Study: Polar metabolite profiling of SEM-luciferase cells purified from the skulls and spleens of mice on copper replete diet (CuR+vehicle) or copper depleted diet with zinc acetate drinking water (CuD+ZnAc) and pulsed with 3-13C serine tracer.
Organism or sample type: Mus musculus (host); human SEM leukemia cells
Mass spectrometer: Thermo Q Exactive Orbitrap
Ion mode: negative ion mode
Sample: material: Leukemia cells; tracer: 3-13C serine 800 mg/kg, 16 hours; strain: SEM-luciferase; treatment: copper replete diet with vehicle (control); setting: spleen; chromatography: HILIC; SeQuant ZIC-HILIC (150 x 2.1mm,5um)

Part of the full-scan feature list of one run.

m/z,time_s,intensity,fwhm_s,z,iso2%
820.575,412,5.9e5,67,-,-
123.009,412,4.7e5,81,-,-
163.077,412,4.5e5,71,-,-
536.047,412,3.6e5,9,-,-
485.020,412,2.9e5,15,-,-
339.075,413,3.5e6,23,-,-
336.063,413,2.0e6,24,-,-
293.177,413,1.7e6,68,-,-
141.020,413,8.7e5,18,-,-
338.079,413,8.7e5,21,-,-
227.202,413,5.5e5,55,-,-
413.074,413,5.4e5,15,-,-
503.005,413,4.9e5,15,-,-
331.055,413,4.8e5,13,-,-
491.094,413,4.2e5,15,-,-
481.024,413,4.0e5,14,-,-
353.037,413,3.3e5,31,-,-
531.001,413,2.6e5,8,-,-
211.002,415,3.4e6,17,-,-
353.054,415,1.9e6,39,-,-
157.012,415,1.4e6,18,-,-
349.040,415,1.3e6,21,-,-
396.972,415,1.2e6,20,-,-
135.024,415,1.1e6,5,-,-
258.024,415,1.1e6,14,-,-
338.063,415,1.1e6,22,-,-
249.043,415,9.5e5,21,-,-
348.056,415,9.4e5,18,-,-
376.051,415,8.8e5,23,-,-
563.044,415,8.5e5,14,-,-
244.028,415,7.8e5,29,-,-
322.995,415,7.3e5,15,-,-
248.701,415,5.9e5,9,-,-
315.034,415,5.6e5,20,-,-
74.007,415,5.6e5,14,-,-
331.029,415,5.5e5,23,-,-
337.332,415,4.6e5,56,-,-
298.157,415,4.4e5,69,-,-
134.988,415,4.4e5,14,-,-
153.031,415,3.5e5,46,-,-
101.061,415,3.1e5,51,-,-
395.046,415,2.9e5,20,-,-
247.027,415,2.3e5,10,-,-
308.068,416,3.0e6,31,-,-
426.939,416,2.9e6,5,-,-
338.974,416,1.9e6,24,1,-
185.969,416,1.6e6,18,-,-
229.959,416,1.5e6,17,-,-
154.963,416,1.3e6,18,-,-
138.968,416,1.1e6,17,-,-
184.961,416,1.1e6,18,-,-
293.050,416,1.0e6,15,-,-
267.026,416,1.0e6,22,-,-
431.059,416,6.7e5,10,-,-
198.986,416,6.1e5,39,-,-
437.072,416,5.9e5,22,-,-
641.018,416,5.6e5,13,-,-
359.024,416,5.3e5,16,-,-
302.052,416,5.1e5,14,-,-
291.084,416,5.1e5,25,-,-
369.014,416,4.8e5,22,-,-
449.076,416,4.7e5,13,-,-
126.968,416,4.5e5,16,-,-
142.963,416,4.4e5,7,-,-
299.063,416,4.4e5,16,-,-
585.025,416,3.6e5,14,-,-
634.992,416,3.2e5,15,-,-
227.005,416,2.7e5,6,-,-
203.037,416,2.4e5,12,-,-
263.059,417,1.8e6,23,-,-
405.086,417,7.3e5,18,-,-
356.056,417,7.1e5,24,1,-
108.000,417,5.2e5,40,-,-
207.012,417,4.6e5,14,-,-
373.063,417,3.9e5,20,-,-
108.004,417,3.6e5,29,-,-
84.009,417,3.3e5,29,-,-
217.036,417,2.6e5,8,-,-
101.036,417,2.5e5,9,-,-
125.002,417,2.5e5,15,-,-
145.051,417,2.4e5,9,-,-
656.974,417,2.3e5,7,-,-
712.968,417,2.3e5,7,-,-
327.058,418,3.3e6,32,1,-
80.965,418,1.9e6,52,-,-
129.031,418,5.6e5,98,-,-
342.981,418,5.4e5,16,-,-
185.008,418,4.9e5,15,-,-
118.015,418,4.0e5,15,-,-
129.039,418,3.6e5,35,-,-
351.056,418,3.2e5,10,-,-
163.082,418,2.8e5,9,-,-
163.018,419,7.3e5,8,-,-
318.997,419,6.7e5,15,-,-
352.058,419,6.4e5,37,-,-
135.037,419,5.5e5,22,-,-
377.035,419,4.9e5,29,-,-
563.950,419,4.6e5,23,-,-
340.079,419,3.8e5,21,-,-
163.062,419,3.4e5,14,-,-
458.069,419,3.3e5,15,-,-
136.994,420,2.7e5,18,-,-
365.994,421,3.0e6,25,1,-
117.020,421,2.3e6,109,-,-
88.041,421,2.0e6,30,-,-
135.025,421,1.4e6,14,-,-
199.991,421,7.7e5,24,-,-
341.020,421,7.5e5,20,-,-
95.980,421,7.0e5,53,-,-
313.024,421,5.6e5,15,-,-
122.025,421,4.7e5,100,-,-
198.005,421,3.4e5,51,-,-
354.058,421,3.4e5,17,-,-
130.051,421,2.8e5,30,-,-
183.030,421,2.1e5,8,-,-
99.009,423,3.3e6,9,-,-
166.055,423,1.2e6,22,-,-
357.069,423,4.3e5,37,-,-
399.100,423,3.7e5,15,-,-
135.039,423,3.3e5,10,-,-
182.076,423,3.2e5,13,-,-
266.999,423,2.2e5,5,-,-
275.003,424,3.0e5,16,-,-
129.092,424,2.6e5,10,-,-
100.988,425,3.7e5,16,-,-
384.052,425,2.9e5,18,-,-
495.081,425,2.7e5,10,-,-
264.062,425,2.5e5,8,-,-
128.983,426,7.4e5,33,-,-
96.978,426,5.0e5,56,-,-
165.020,426,4.9e5,74,-,-
405.008,426,4.6e5,20,-,-
100.012,426,3.8e5,21,-,-
98.490,426,3.6e5,14,-,-
326.074,426,2.7e5,9,-,-
88.004,427,1.4e6,74,-,-
160.025,427,7.3e5,32,-,-
391.069,427,4.4e5,24,-,-
185.046,427,2.7e5,9,-,-
373.079,427,2.6e5,17,-,-
291.000,428,8.7e5,35,-,-
353.091,428,6.9e5,10,-,-
171.007,428,5.5e5,17,-,-
313.165,428,4.5e5,67,-,-
361.040,428,3.0e5,9,-,-
171.139,428,2.8e5,14,-,-
156.031,428,2.6e5,9,-,-
220.984,429,6.7e5,17,-,-
341.976,429,5.6e5,22,-,-
325.096,429,4.5e5,16,-,-
171.103,431,3.5e5,10,-,-
115.040,431,2.6e5,9,-,-
257.037,432,1.5e6,23,-,-
194.986,432,5.0e5,12,-,-
294.992,433,1.6e6,15,-,-
136.004,433,1.3e6,15,-,-
275.047,433,9.4e5,14,-,-
296.989,433,8.2e5,20,-,-
664.120,433,7.1e5,15,-,-
247.995,433,7.1e5,20,-,-
298.988,433,5.2e5,18,-,-
249.992,433,3.4e5,10,-,-
347.956,433,3.2e5,9,-,-
318.097,433,3.1e5,14,-,-
288.998,434,1.9e6,32,-,-
330.062,434,8.2e5,14,-,-
290.993,434,6.7e5,15,-,-
421.077,434,5.8e5,12,-,-
136.863,434,5.5e5,16,-,-
246.026,434,3.5e5,12,-,-
363.075,434,2.8e5,10,-,-
130.999,434,2.6e5,18,-,-
248.974,435,2.4e6,108,-,-
157.037,435,1.9e6,20,-,-
217.049,435,1.4e6,15,-,-
192.989,435,1.1e6,16,-,-
303.003,435,8.0e5,10,-,-
232.984,435,7.2e5,9,-,-
156.002,435,4.5e5,36,-,-
222.981,435,3.7e5,13,-,-
114.031,435,3.5e5,5,-,-
354.058,435,2.5e5,8,-,-
204.970,435,2.2e5,5,-,-
202.973,436,6.5e5,10,-,-
334.059,436,6.3e5,45,-,-
316.037,436,5.5e5,14,-,-
166.015,436,5.4e5,17,-,-
335.027,436,4.6e5,9,-,-
335.061,436,3.1e5,10,-,-
132.868,438,1.9e6,22,-,-
134.865,438,9.6e5,23,-,-
276.988,438,9.1e5,7,-,-
285.026,438,8.7e5,15,-,-
189.022,438,6.3e5,8,-,-
380.066,438,6.3e5,11,-,-
226.040,438,4.2e5,38,-,-
305.033,438,4.1e5,20,-,-
128.010,438,3.1e5,9,-,-
213.982,439,2.0e6,76,1,-
311.063,439,1.4e6,18,-,-
318.053,439,1.3e6,14,-,-
319.032,439,1.1e6,22,-,-
323.044,439,8.6e5,15,-,-
185.010,439,7.3e5,21,-,-
351.039,439,5.6e5,22,-,-
239.004,439,4.4e5,13,-,-
341.074,440,6.0e5,14,-,-
219.046,440,4.2e5,20,-,-
189.004,441,1.6e6,15,-,-
317.033,441,1.4e6,20,-,-
349.059,441,7.0e5,26,-,-
340.062,441,5.3e5,16,-,-
310.999,441,3.7e5,11,-,-
346.058,441,3.6e5,9,-,-
267.073,441,3.4e5,11,-,-
118.015,441,2.6e5,11,-,-
158.994,442,1.0e6,18,-,-
145.026,442,9.3e5,11,-,-
385.063,442,5.8e5,24,-,-
92.928,443,3.4e6,11,-,-
175.032,443,2.9e6,17,-,-
144.969,443,1.7e6,9,-,-
145.003,443,1.2e6,7,-,-
200.021,443,7.0e5,24,-,-
127.999,443,6.9e5,63,-,-
320.052,443,6.0e5,20,-,-
246.020,443,5.8e5,29,-,-
313.034,443,5.2e5,11,-,-
245.007,443,4.7e5,17,-,-
374.042,443,4.5e5,16,-,-
108.902,443,4.3e5,13,-,-
217.036,443,4.1e5,17,-,-
392.037,443,3.8e5,8,-,-
145.061,444,3.0e6,9,-,-
347.044,444,1.3e6,28,-,-
288.042,444,1.2e6,13,-,-
145.000,444,1.1e6,11,-,-
222.992,444,7.0e5,24,-,-
96.922,444,5.3e5,34,-,-
290.041,444,5.1e5,14,-,-
94.925,446,2.6e6,22,-,-
246.058,446,1.2e6,34,-,-
172.831,446,7.9e5,11,-,-
130.957,446,3.9e5,10,-,-
287.042,446,3.8e5,7,-,-
160.992,447,2.6e6,26,-,-
170.834,447,1.3e6,13,-,-
123.009,447,3.3e5,7,-,-
110.899,447,2.9e5,6,-,-
219.051,448,2.7e6,34,-,-
145.003,448,1.7e6,8,-,-
179.057,448,1.1e6,10,-,-
278.003,448,7.8e5,11,-,-
187.025,448,5.1e5,18,-,-
86.001,448,4.9e5,17,-,-
275.054,448,4.3e5,10,-,-
248.055,448,4.0e5,17,-,-
278.999,449,2.2e6,11,-,-
290.089,449,6.9e5,17,-,-
313.007,449,6.9e5,8,-,-
214.013,449,5.9e5,21,-,-
168.837,450,9.5e5,15,-,-
249.062,450,7.3e5,14,-,-
189.088,450,5.6e5,25,-,-
212.003,450,4.9e5,17,-,-
346.047,450,4.5e5,9,-,-
345.028,451,1.7e6,26,-,-
321.967,451,1.7e6,13,-,-
286.001,451,1.6e6,14,-,-
329.033,451,1.4e6,19,-,-
305.016,451,7.7e5,26,-,-
323.964,451,5.6e5,10,-,-
198.983,451,5.0e5,11,-,-
159.845,452,7.3e5,9,-,-
128.893,452,6.2e5,17,-,-
100.012,452,5.6e5,27,-,-
88.012,452,5.5e5,36,-,-
324.067,452,5.4e5,13,-,-
144.007,454,3.6e6,32,-,-
145.024,454,3.4e6,23,-,-
181.995,454,1.9e6,19,-,-
133.015,454,9.9e5,77,-,-
216.994,455,2.7e6,22,-,-
512.151,455,1.8e6,11,-,-
227.016,455,4.6e5,42,-,-
152.996,456,1.5e6,25,-,-
166.039,456,1.0e6,15,-,-
178.976,456,8.2e5,25,-,-
160.842,457,3.1e6,5,-,-
195.811,457,2.5e6,14,-,-
130.051,457,2.4e6,31,-,-
199.805,457,2.0e6,11,-,-
166.028,457,1.1e6,14,-,-
164.836,457,8.8e5,13,-,-
130.890,457,8.2e5,6,-,-
140.983,457,8.2e5,25,-,-
145.063,458,1.9e6,10,-,-
196.986,458,1.7e6,23,-,-
145.027,458,1.7e6,16,-,-
217.030,458,1.3e6,23,-,-
70.946,458,1.2e6,14,-,-
86.001,458,8.6e5,10,-,-
308.100,459,3.4e6,13,1,-
247.046,459,2.0e6,30,-,-
155.066,459,1.1e6,14,-,-
168.043,459,7.2e5,17,-,-
140.976,459,5.8e5,9,-,-
142.973,459,5.4e5,6,-,-
513.154,459,5.3e5,10,-,-
74.940,459,5.0e5,17,-,-
130.062,460,2.3e6,18,-,-
229.997,460,2.0e6,19,-,-
72.943,460,1.6e6,14,-,-
145.029,460,1.0e6,14,-,-
562.955,460,8.7e5,17,-,-
74.025,460,6.4e5,18,-,-
338.046,460,6.1e5,36,-,-
275.014,460,5.3e5,23,-,-
215.033,462,2.6e6,35,-,-
439.150,462,9.2e5,16,-,-
288.121,462,7.1e5,11,-,-
129.039,462,5.1e5,24,-,-
490.520,462,4.4e5,9,-,-
278.003,462,3.8e5,6,-,-
163.074,463,3.4e6,13,-,-
162.840,463,3.2e6,17,-,-
116.007,463,2.7e6,26,-,-
175.014,463,2.5e6,29,-,-
199.805,463,2.5e6,6,-,-
244.023,463,1.8e6,27,-,-
123.062,463,1.6e6,13,-,-
275.042,463,1.4e6,21,-,-
350.032,463,1.3e6,18,-,-
201.041,463,1.2e6,13,-,-
201.052,463,1.2e6,11,-,-
185.004,463,1.2e6,35,-,-
201.018,463,1.2e6,15,-,-
390.038,463,1.1e6,10,-,-
116.983,463,9.0e5,13,-,-
200.021,463,7.9e5,13,-,-
279.054,463,7.5e5,13,-,-
187.025,463,7.1e5,9,-,-
172.026,463,6.6e5,18,-,-
91.716,463,6.1e5,18,-,-
78.959,463,5.2e5,7,-,-
183.007,464,3.4e6,31,-,-
277.057,464,2.6e6,14,-,-
228.010,464,2.2e6,23,-,-
174.962,464,2.0e6,14,-,-
113.025,464,1.8e6,10,-,-
124.988,464,1.5e6,17,-,-
383.048,464,1.5e6,25,-,-
175.038,464,1.4e6,7,-,-
175.089,464,1.3e6,30,-,-
175.041,464,1.2e6,7,-,-
212.999,464,1.2e6,16,-,-
175.009,464,1.1e6,17,-,-
391.090,464,1.0e6,15,-,-
155.035,464,1.0e6,14,-,-
217.036,464,9.0e5,15,-,-
296.075,464,8.8e5,13,-,-
352.029,464,8.4e5,14,-,-
237.062,464,7.6e5,17,-,-
607.135,464,6.8e5,16,-,-
331.046,464,6.7e5,13,-,-
293.052,464,6.0e5,9,-,-
263.041,464,5.9e5,17,-,-
395.065,464,5.6e5,8,-,-
137.025,464,5.3e5,7,-,-
347.027,464,4.7e5,23,-,-
200.025,464,4.5e5,10,-,-
154.994,464,4.2e5,13,-,-
337.059,465,2.7e6,16,-,-
175.086,465,1.8e6,11,-,-
806.283,465,1.3e6,8,-,-
235.046,465,1.1e6,27,-,-
75.009,465,1.0e6,24,-,-
206.031,465,9.6e5,10,-,-
178.033,465,9.5e5,14,-,-
134.865,465,7.1e5,17,-,-
578.949,465,6.8e5,25,-,-
319.092,465,6.8e5,11,-,-
265.038,465,4.8e5,11,-,-
73.030,465,4.5e5,27,-,-
335.080,465,4.3e5,25,-,-
175.036,466,2.6e6,15,-,-
233.067,466,9.9e5,22,-,-
245.039,467,1.9e6,43,-,-
174.041,467,1.4e6,19,-,-
308.068,467,1.3e6,14,-,-
364.058,467,1.3e6,19,-,-
402.118,467,1.2e6,13,-,-
368.089,467,1.1e6,11,-,-
305.052,467,1.0e6,16,-,-
215.057,467,9.6e5,15,-,-
366.971,467,5.4e5,16,-,-
609.132,467,4.8e5,8,-,-
169.008,467,4.2e5,14,-,-
455.091,467,3.9e5,13,-,-
357.069,468,2.5e6,11,-,-
